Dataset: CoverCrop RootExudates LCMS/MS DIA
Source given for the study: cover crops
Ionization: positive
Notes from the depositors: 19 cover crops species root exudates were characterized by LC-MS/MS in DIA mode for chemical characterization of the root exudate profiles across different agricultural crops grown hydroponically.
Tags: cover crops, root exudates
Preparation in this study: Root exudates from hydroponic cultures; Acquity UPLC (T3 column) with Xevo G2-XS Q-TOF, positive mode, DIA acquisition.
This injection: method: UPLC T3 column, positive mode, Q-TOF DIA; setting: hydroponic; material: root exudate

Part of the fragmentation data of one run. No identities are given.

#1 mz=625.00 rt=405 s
149.0239 29
207.0661 50
229.0480 22
265.1080 40
268.2067 25
272.2381 27
279.0940 17
287.1736 100
288.1763 16
349.1360 40
355.1530 56
407.1120 15
447.2932 75
569.1270 17

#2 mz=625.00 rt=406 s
149.0239 31
207.0658 42
229.0479 16
242.1915 14
254.1908 14
265.1076 50
268.2065 15
272.2381 22
287.1739 100
288.1769 16
349.1367 28
355.1534 38
447.2934 54
511.1581 54

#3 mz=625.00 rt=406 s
149.0239 29
207.0661 26
242.1912 7
254.1912 6
265.1077 49
266.1116 8
272.2383 8
287.1741 35
349.1364 8
355.1536 11
409.2197 6
447.2935 19
511.1584 100
512.1619 26

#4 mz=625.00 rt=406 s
149.0237 56
189.0558 5
207.0656 41
242.1909 7
254.1913 5
265.1077 100
266.1112 15
272.2381 7
287.0897 8
287.1734 15
447.2933 12
511.1589 94
512.1615 17
527.1324 9

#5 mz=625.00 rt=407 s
149.0238 37
150.0274 3
189.0553 3
207.0657 26
208.0692 3
247.0588 3
265.1079 64
266.1111 10
287.0896 6
447.2925 4
511.1574 100
512.1614 22
513.1630 3
527.1321 7

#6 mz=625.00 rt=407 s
149.0239 27
150.0273 3
189.0554 2
207.0657 19
208.0692 2
247.0579 2
265.1076 37
266.1107 5
287.0898 4
453.1157 2
511.1582 100
512.1604 25
513.1647 3
527.1319 5

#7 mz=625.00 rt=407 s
149.0240 23
150.0273 2
189.0554 2
207.0658 16
208.0692 2
247.0582 2
265.1078 39
266.1116 5
287.0894 4
453.1157 1
511.1579 100
512.1609 25
513.1645 4
527.1318 5

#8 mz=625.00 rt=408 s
149.0239 20
150.0272 2
189.0553 2
207.0659 15
208.0690 2
247.0581 1
265.1079 41
266.1118 5
287.0898 3
453.1158 1
511.1578 100
512.1617 25
513.1658 4
527.1318 4

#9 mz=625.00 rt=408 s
149.0241 18
150.0273 2
189.0557 2
207.0659 13
208.0693 2
247.0586 1
265.1079 39
266.1122 5
287.0898 3
453.1158 1
511.1580 100
512.1626 24
513.1652 4
527.1319 4

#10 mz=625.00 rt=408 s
149.0240 17
150.0272 2
189.0554 1
207.0658 14
208.0691 2
247.0582 1
265.1076 38
266.1108 4
287.0896 3
453.1161 2
511.1584 100
512.1617 22
513.1658 4
527.1326 4

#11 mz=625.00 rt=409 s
149.0239 19
150.0275 2
207.0658 17
208.0695 2
247.0588 2
265.1080 29
266.1115 5
287.0896 3
305.1003 2
453.1164 3
511.1580 100
512.1626 26
513.1660 3
527.1318 4

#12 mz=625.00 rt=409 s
149.0239 22
150.0276 2
207.0659 23
208.0694 3
247.0584 3
265.1079 32
266.1114 5
287.0898 3
305.0999 4
453.1161 5
511.1578 100
512.1620 26
513.1650 4
527.1318 4

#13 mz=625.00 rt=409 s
149.0239 22
150.0275 2
207.0659 24
208.0694 3
247.0584 3
265.1078 31
266.1112 5
287.0897 3
305.1002 4
453.1161 6
511.1583 100
512.1622 25
513.1636 4
527.1322 4

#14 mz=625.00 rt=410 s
149.0239 22
150.0271 2
207.0661 24
208.0691 3
247.0584 3
265.1081 30
266.1115 5
287.0898 3
305.1002 4
453.1163 6
511.1579 100
512.1615 25
513.1656 4
527.1320 4

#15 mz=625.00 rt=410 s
149.0240 22
207.0661 24
208.0694 3
247.0585 3
265.1081 30
266.1114 5
287.0899 3
305.1001 4
423.3621 3
453.1163 6
511.1571 100
512.1614 25
513.1649 4
527.1323 4

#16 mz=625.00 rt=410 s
149.0239 19
207.0660 22
208.0692 3
247.0585 2
265.1080 27
266.1115 4
287.0895 3
305.0996 4
423.3627 8
453.1164 5
511.1585 100
512.1612 24
513.1641 4
527.1323 4

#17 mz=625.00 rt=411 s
149.0240 17
207.0659 21
265.1079 25
266.1116 4
287.0893 3
305.0988 4
423.3627 16
424.3661 5
453.1161 5
511.1582 100
512.1619 21
513.1652 4
527.1323 4
581.3845 4

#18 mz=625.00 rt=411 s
149.0239 17
207.0659 22
265.1078 24
305.0985 5
405.3521 4
423.3626 22
424.3662 7
453.1158 6
511.1588 100
512.1627 23
513.1641 4
527.1324 4
527.3733 4
581.3845 7

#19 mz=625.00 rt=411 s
149.0238 22
207.0660 28
265.1078 26
266.1117 4
305.0987 6
405.3523 4
423.3625 23
424.3659 7
453.1164 9
511.1579 100
512.1619 23
513.1671 4
527.1323 4
581.3841 7

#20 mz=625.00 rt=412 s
149.0237 29
189.0551 5
207.0657 32
265.1076 29
274.2746 9
297.0397 6
305.0985 5
355.0814 5
423.3622 16
424.3654 5
453.1158 15
511.1581 100
512.1612 22
581.3834 5

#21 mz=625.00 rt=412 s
149.0241 34
189.0552 9
207.0659 35
265.1078 31
274.2745 13
297.0399 14
305.0993 5
355.0817 11
413.1233 6
423.3621 10
453.1158 27
454.1193 6
511.1579 100
512.1620 24

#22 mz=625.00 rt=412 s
121.0289 6
149.0236 47
189.0552 15
207.0657 40
265.1078 31
266.1112 5
274.2749 14
297.0400 25
355.0818 19
413.1241 12
453.1166 40
454.1198 11
511.1578 100
512.1623 24

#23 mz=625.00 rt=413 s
121.0289 9
149.0236 67
189.0550 20
207.0658 44
265.1078 30
274.2748 12
297.0401 34
298.0437 6
355.0819 27
413.1239 17
453.1153 52
454.1187 9
511.1576 100
512.1613 24

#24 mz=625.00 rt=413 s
121.0289 13
149.0239 100
189.0552 28
207.0660 51
265.1079 30
274.2750 9
297.0403 49
327.1424 12
355.0822 39
413.1242 24
453.1161 91
454.1193 20
511.1588 97
512.1616 21

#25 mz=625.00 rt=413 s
121.0288 10
149.0238 83
189.0552 23
207.0658 39
265.1078 18
297.0402 40
298.0435 7
327.1420 14
355.0818 31
413.1237 20
453.1157 100
454.1198 18
511.1581 34
512.1615 8

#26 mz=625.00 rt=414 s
121.0287 9
149.0237 79
189.0551 19
207.0658 36
265.1080 15
297.0402 36
298.0436 6
327.1421 19
355.0819 29
413.1241 18
453.1164 100
454.1193 22
511.1582 28
512.1617 7

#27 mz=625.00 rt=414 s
121.0287 8
149.0237 83
150.0275 6
189.0551 16
207.0657 39
265.1075 17
297.0399 31
327.1419 30
355.0815 26
413.1234 16
453.1159 100
454.1195 20
511.1579 41
512.1615 11

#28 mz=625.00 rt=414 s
121.0288 12
149.0237 86
189.0547 22
207.0656 72
265.1076 35
297.0398 40
327.1424 83
328.1452 15
355.0815 33
413.1235 22
453.1159 84
454.1193 20
511.1581 100
512.1611 29

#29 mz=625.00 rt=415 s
149.0238 72
189.0545 18
207.0657 61
265.1077 32
297.0398 29
327.1430 100
328.1451 23
349.1238 15
355.0817 24
413.1236 15
453.1159 64
454.1193 15
511.1584 97
512.1613 28

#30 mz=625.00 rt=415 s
149.0238 66
189.0545 18
207.0656 49
265.1076 25
297.0398 29
327.1435 100
328.1451 24
349.1237 17
355.0817 24
413.1237 16
453.1160 61
454.1193 14
511.1582 74
512.1616 20

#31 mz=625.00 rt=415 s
149.0238 69
189.0549 21
207.0658 44
265.1076 21
297.0400 35
327.1434 100
328.1454 23
349.1239 17
355.0818 28
413.1238 17
453.1161 71
454.1195 17
511.1582 51
512.1618 13

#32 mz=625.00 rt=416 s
121.0287 11
149.0239 59
189.0551 17
207.0659 32
265.1081 14
297.0406 28
327.1434 100
328.1460 20
349.1248 12
355.0824 25
413.1246 17
453.1170 63
454.1206 14
511.1593 23

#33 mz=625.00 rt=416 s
121.0287 15
149.0237 78
189.0548 23
207.0655 42
265.1076 18
297.0397 42
327.1431 100
328.1452 22
349.1237 17
355.0816 34
413.1236 22
453.1161 92
454.1190 23
511.1577 19

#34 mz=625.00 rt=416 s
121.0285 13
149.0235 73
189.0548 20
207.0654 38
265.1075 16
297.0396 35
327.1421 100
328.1449 17
349.1233 13
355.0815 30
413.1232 20
453.1157 98
454.1190 22
475.0973 11

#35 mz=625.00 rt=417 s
121.0287 12
149.0237 67
189.0551 17
207.0657 37
265.1079 14
297.0399 31
327.1421 71
328.1454 10
339.1570 9
355.0817 27
413.1237 19
453.1161 100
454.1194 22
475.0979 10

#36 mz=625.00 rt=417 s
121.0287 13
149.0235 71
189.0550 16
207.0655 40
229.0473 7
265.1073 15
297.0397 31
301.0710 18
327.1417 34
355.0815 28
413.1232 19
453.1157 100
454.1190 24
475.0979 9

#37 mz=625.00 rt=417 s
121.0287 12
149.0237 69
189.0552 15
207.0657 38
265.1078 16
297.0398 30
301.0713 29
327.1420 13
355.0815 26
413.1232 18
425.1575 11
453.1160 100
454.1192 24
475.0980 8

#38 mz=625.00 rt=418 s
121.0286 11
149.0236 66
189.0551 15
207.0656 38
229.0480 7
265.1071 16
297.0398 27
301.0713 37
355.0816 24
413.1240 17
425.1580 21
453.1161 100
454.1194 22
475.0973 7

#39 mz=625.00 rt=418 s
121.0284 12
149.0235 73
189.0550 15
207.0655 43
225.1962 11
265.1069 20
297.0396 27
301.0709 51
355.0814 25
413.1229 19
425.1569 36
453.1151 100
454.1185 23
466.2447 12

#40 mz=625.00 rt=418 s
149.0236 89
207.0656 62
222.1282 21
225.1967 36
265.1071 32
297.0395 30
301.0711 72
339.1569 29
355.0812 29
413.1238 26
425.1574 66
453.1154 100
454.1186 21
466.2456 32

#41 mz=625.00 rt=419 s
84.0814 39
100.1126 41
149.0239 100
207.0658 87
222.1283 44
225.1967 86
229.0484 33
265.1075 48
268.2067 38
301.0716 78
339.1572 75
425.1580 86
453.1163 82
466.2461 59

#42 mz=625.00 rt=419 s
100.1126 49
149.0237 91
207.0656 98
222.1285 54
225.1968 100
229.0478 48
265.1076 64
268.2063 60
272.2380 42
301.0721 49
339.1572 96
425.1579 60
453.1154 45
466.2452 52

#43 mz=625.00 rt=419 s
100.1124 35
149.0237 79
172.0762 37
207.0659 100
222.1279 36
225.1966 72
229.0476 50
265.1076 69
268.2071 55
272.2377 42
284.2376 38
339.1570 69
413.1237 46
425.1584 38

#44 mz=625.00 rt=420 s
149.0237 79
172.0761 34
207.0657 100
225.1972 41
229.0478 45
265.1077 78
268.2069 44
272.2380 37
284.2372 34
339.1567 36
353.2301 30
355.0813 35
413.1234 68
425.1611 34

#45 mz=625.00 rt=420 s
149.0235 73
172.0757 22
207.0657 100
229.0479 40
254.1910 24
265.1076 83
268.2069 28
272.2385 32
284.2378 31
353.2296 27
355.0818 37
413.1237 84
425.1594 37
587.1771 30

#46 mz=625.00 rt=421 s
149.0235 67
207.0656 100
229.0476 36
265.1078 77
268.2065 19
272.2389 29
284.2376 28
286.2528 21
331.0819 29
353.2292 24
355.0820 37
413.1233 84
425.1581 42
587.1765 29

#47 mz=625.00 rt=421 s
149.0240 71
207.0658 100
229.0480 34
265.1079 77
272.2387 30
284.2381 29
331.0822 64
353.2293 27
355.0812 29
413.1237 78
423.3622 25
425.1586 48
511.1566 25
587.1774 28

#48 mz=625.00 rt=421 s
149.0237 72
207.0659 99
229.0479 28
265.1072 72
272.2396 31
284.2383 32
286.2527 34
331.0822 100
353.2304 31
413.1235 63
423.3627 41
425.1589 50
488.2590 40
511.1574 37

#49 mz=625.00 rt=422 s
149.0238 68
207.0657 89
229.0482 31
265.1078 61
270.2400 42
272.2391 31
286.2534 35
331.0822 100
413.1231 54
423.3617 45
425.1578 37
488.2589 82
488.7609 39
511.1575 45

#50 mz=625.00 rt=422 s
116.0707 54
149.0236 67
207.0659 95
229.0475 36
265.1078 54
270.2422 85
286.2538 33
330.2653 39
331.0822 73
413.1241 62
423.3624 38
488.2592 100
488.7610 44
511.1576 45

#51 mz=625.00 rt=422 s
116.0709 63
149.0237 59
207.0658 94
229.0482 42
265.1082 47
270.2427 100
272.2388 24
330.2646 46
331.0822 35
355.0819 28
413.1237 72
488.2592 71
488.7619 33
511.1557 31

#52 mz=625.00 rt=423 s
116.0709 35
149.0240 35
207.0657 55
229.0480 26
240.2330 100
241.2359 17
265.1074 29
270.2424 54
330.2649 26
355.0810 17
413.1237 48
429.1892 14
488.2593 24
511.1548 13

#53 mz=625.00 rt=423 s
116.0708 24
149.0237 30
206.0462 32
207.0652 50
229.0479 21
240.2333 100
265.1078 29
270.2419 39
330.2648 19
413.1235 40
423.2890 74
424.2916 17
445.2706 86
446.2733 18

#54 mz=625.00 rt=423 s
183.1747 5
206.0462 13
207.0636 5
240.2328 100
241.2363 14
307.2724 5
413.1234 3
423.2891 40
424.2924 9
425.2884 3
445.2708 39
446.2736 9
447.2674 3
461.2409 3

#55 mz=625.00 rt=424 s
183.1750 2
206.0466 6
207.0608 1
240.2328 100
241.2355 16
242.2395 1
307.2727 2
423.2897 14
424.2928 3
445.2715 18
446.2745 4
447.2692 1
461.2433 1

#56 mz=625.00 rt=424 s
183.1750 2
206.0465 4
240.2330 100
241.2360 15
242.2390 1
307.2731 1
423.2895 18
424.2925 4
445.2711 12
446.2747 2

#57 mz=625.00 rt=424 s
183.1747 1
206.0463 3
240.2329 100
241.2362 17
242.2390 1
307.2726 1
423.2892 21
424.2924 4
425.2882 1
445.2710 8
446.2742 2

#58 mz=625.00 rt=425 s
183.1748 1
206.0464 3
240.2329 100
241.2358 17
242.2397 1
423.2892 19
424.2931 4
425.2897 1
439.3576 1
445.2712 7
446.2743 2

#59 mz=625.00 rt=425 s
207.0655 2
240.2327 100
241.2362 16
265.1078 3
421.3470 7
422.3504 2
423.2893 6
439.3575 12
440.3610 4
445.2711 4
509.1423 5
511.1567 2
597.3793 4
615.3898 3

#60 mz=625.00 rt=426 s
207.0655 4
240.2324 100
241.2356 14
265.1074 7
421.3468 17
422.3504 5
423.2893 5
439.3575 28
440.3607 9
509.1427 15
510.1465 4
597.3793 11
598.3828 4
615.3900 6

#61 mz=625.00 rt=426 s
149.0236 15
207.0654 15
240.2328 80
263.0922 13
265.1076 30
421.3469 57
422.3502 17
439.3573 100
440.3607 31
509.1424 71
510.1459 17
597.3792 40
598.3827 14
615.3896 23

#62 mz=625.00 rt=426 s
149.0238 20
207.0657 20
222.1284 18
240.2329 45
265.1077 36
309.1299 18
421.3470 58
422.3501 17
439.3575 100
440.3611 31
509.1424 82
510.1462 21
597.3790 38
615.3898 23

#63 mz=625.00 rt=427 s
149.0237 32
207.0656 33
222.1284 34
240.2329 37
265.1075 50
309.1307 26
333.2041 26
421.3468 51
439.3576 89
440.3606 27
509.1424 100
510.1458 24
511.1565 25
597.3785 34

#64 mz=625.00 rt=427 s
149.0236 47
207.0657 53
222.1281 48
240.2326 30
263.0916 25
265.1076 68
309.1305 29
333.2042 31
339.1571 36
421.3465 36
439.3571 61
509.1423 100
510.1458 25
511.1573 48

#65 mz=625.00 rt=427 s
149.0238 57
207.0659 70
222.1283 48
240.1753 34
263.0922 25
265.1077 81
339.1568 42
439.3570 30
451.1003 28
455.3518 26
509.1424 100
510.1462 24
511.1573 70
560.2476 25

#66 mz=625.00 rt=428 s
149.0238 58
207.0655 74
222.1281 32
240.1750 43
263.0920 26
265.1077 80
339.1570 31
451.1006 31
455.3518 21
509.1420 100
510.1462 25
511.1573 73
532.2841 19
560.2474 24

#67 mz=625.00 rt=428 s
149.0234 54
207.0656 67
222.1278 19
240.1754 50
263.0920 26
265.1076 70
286.2533 17
339.1576 18
451.1003 29
509.1424 100
510.1455 23
511.1574 62
532.2844 35
560.2481 20

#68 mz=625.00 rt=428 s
149.0236 53
207.0656 73
240.1752 60
263.0912 27
265.1074 72
286.2530 20
425.1595 18
451.1003 25
509.1422 100
510.1461 25
511.1570 57
532.2845 50
532.7871 26
560.2466 20

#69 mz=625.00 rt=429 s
149.0238 58
207.0660 79
240.1754 63
263.0905 30
265.1077 86
286.2540 28
411.1777 22
425.1610 29
509.1426 100
510.1467 23
511.1573 57
532.2851 57
532.7872 29
560.2481 22

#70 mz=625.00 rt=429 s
149.0237 64
207.0656 89
240.1750 60
263.0887 27
265.1074 100
286.2531 40
296.3315 84
311.1474 24
411.1760 33
425.1598 35
509.1423 85
511.1563 58
532.2842 48
569.1995 50

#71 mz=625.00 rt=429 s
72.0810 11
149.0239 16
207.0658 22
240.1750 11
265.1075 26
286.2532 11
296.3317 100
297.3351 22
313.3581 21
411.1737 10
425.1602 9
509.1423 15
511.1571 14
569.1992 17

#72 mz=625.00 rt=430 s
72.0811 12
149.0238 6
207.0656 9
265.1077 11
286.2530 5
296.3318 100
297.3350 22
313.3584 20
411.1695 5
421.3467 4
439.3571 6
509.1427 6
511.1571 6
569.2001 8

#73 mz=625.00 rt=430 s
72.0810 12
149.0235 5
207.0658 7
265.1073 7
286.2536 4
296.3319 100
297.3354 22
313.3583 20
314.3611 4
421.3474 4
423.3622 4
439.3579 6
509.1432 5
569.1998 4

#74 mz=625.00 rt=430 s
72.0812 13
149.0238 5
207.0658 7
240.2325 4
265.1073 7
296.3317 100
297.3350 22
313.3585 21
314.3615 4
421.3469 4
423.3622 6
439.3578 6
441.3727 6
509.1424 6

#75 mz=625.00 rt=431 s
72.0812 12
149.0238 6
207.0656 9
240.2324 9
265.1080 8
296.3317 100
297.3354 22
313.3581 21
421.3467 4
423.3618 7
439.3576 6
441.3723 7
509.1422 7
599.3940 4

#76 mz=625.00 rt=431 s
72.0811 11
149.0238 8
207.0660 12
214.2535 11
240.2331 19
265.1077 9
296.3320 100
297.3354 21
313.3585 21
421.2583 7
423.3625 8
439.3581 8
441.3730 8
554.2990 10

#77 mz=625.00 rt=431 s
72.0808 11
149.0236 11
207.0657 17
214.2534 33
240.2328 29
265.1076 12
296.3317 100
297.3350 22
313.3583 20
421.2582 11
423.3616 10
439.3565 11
553.1316 9
554.2982 15

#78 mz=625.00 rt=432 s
149.0238 16
207.0660 24
214.2536 68
240.2329 34
265.1079 16
286.2532 12
296.3319 100
297.3351 21
313.3584 19
413.1237 12
423.3627 17
439.3572 14
553.1324 13
554.2984 18

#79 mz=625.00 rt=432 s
149.0236 23
207.0659 32
214.2536 100
240.2328 32
265.1079 23
286.2535 19
296.3316 100
297.3352 22
313.3582 18
413.1236 16
423.3621 31
519.1844 19
553.1324 16
554.2972 17

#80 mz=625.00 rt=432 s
149.0240 27
207.0660 37
214.2537 100
240.2329 21
265.1079 28
286.2532 26
296.3321 97
297.3353 20
413.1241 18
423.3629 48
511.1581 28
513.2675 18
519.1846 28
553.1334 19

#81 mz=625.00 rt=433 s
149.0237 37
207.0661 52
214.2538 85
265.1077 39
286.2536 34
296.3317 96
423.3626 100
424.3668 31
441.3735 62
511.1584 56
513.2672 47
519.1845 39
553.1329 25
599.3947 34

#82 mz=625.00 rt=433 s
207.0659 14
296.3316 21
405.3521 13
423.3625 89
424.3661 28
441.3731 100
442.3769 32
491.2409 14
511.1581 18
513.2674 19
581.3845 13
599.3950 49
600.3980 18
617.4055 21

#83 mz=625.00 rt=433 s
203.1803 8
309.1188 6
405.3524 12
423.3628 82
424.3661 27
441.3737 100
442.3768 35
511.1585 6
581.3843 11
599.3950 50
600.3987 20
605.4420 9
617.4056 23
618.4091 9

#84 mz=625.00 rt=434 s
163.0605 7
203.1802 10
309.1186 8
405.3522 15
423.3628 74
424.3671 23
441.3736 100
442.3771 29
581.3845 14
599.3950 66
600.3986 26
605.4423 11
617.4057 28
618.4096 11

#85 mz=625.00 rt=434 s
163.0607 6
203.1801 8
309.1189 6
405.3524 12
423.3627 76
424.3666 22
441.3739 100
442.3771 28
581.3850 10
599.3953 50
600.3991 19
605.4426 9
617.4059 22
618.4097 8

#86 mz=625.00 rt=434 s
163.0606 5
203.1799 7
309.1185 5
405.3521 10
423.3622 74
424.3665 21
441.3728 100
442.3761 29
581.3844 9
599.3948 44
600.3983 17
605.4419 8
617.4053 19
618.4091 7

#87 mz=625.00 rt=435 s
163.0606 5
203.1800 6
217.1954 5
405.3523 9
423.3629 72
424.3646 21
441.3731 100
442.3767 29
581.3844 8
599.3948 40
600.3983 15
605.4421 7
617.4053 18
618.4095 7

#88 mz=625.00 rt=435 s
203.1798 6
309.1185 5
405.3521 9
423.3625 75
424.3669 23
441.3735 100
442.3769 27
443.3812 5
581.3841 8
599.3945 39
600.3980 15
605.4417 7
617.4050 17
618.4085 6

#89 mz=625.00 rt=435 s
163.0606 4
203.1801 6
309.1192 5
405.3524 9
423.3630 81
424.3659 21
441.3727 100
442.3768 29
581.3848 8
599.3953 38
600.3987 14
605.4427 7
617.4061 17
618.4097 6

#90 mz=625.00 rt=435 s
203.1800 5
228.2698 6
405.3527 8
423.3631 76
424.3673 23
441.3728 100
442.3774 28
581.3848 7
599.3955 37
600.3994 14
605.4424 7
609.1595 5
617.4061 16
618.4098 6

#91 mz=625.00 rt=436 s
203.1802 8
228.2695 14
405.3522 12
423.3627 80
424.3658 25
441.3734 100
442.3766 33
581.3843 11
599.3947 51
600.3985 19
605.4413 9
609.1588 11
617.4052 22
618.4092 8
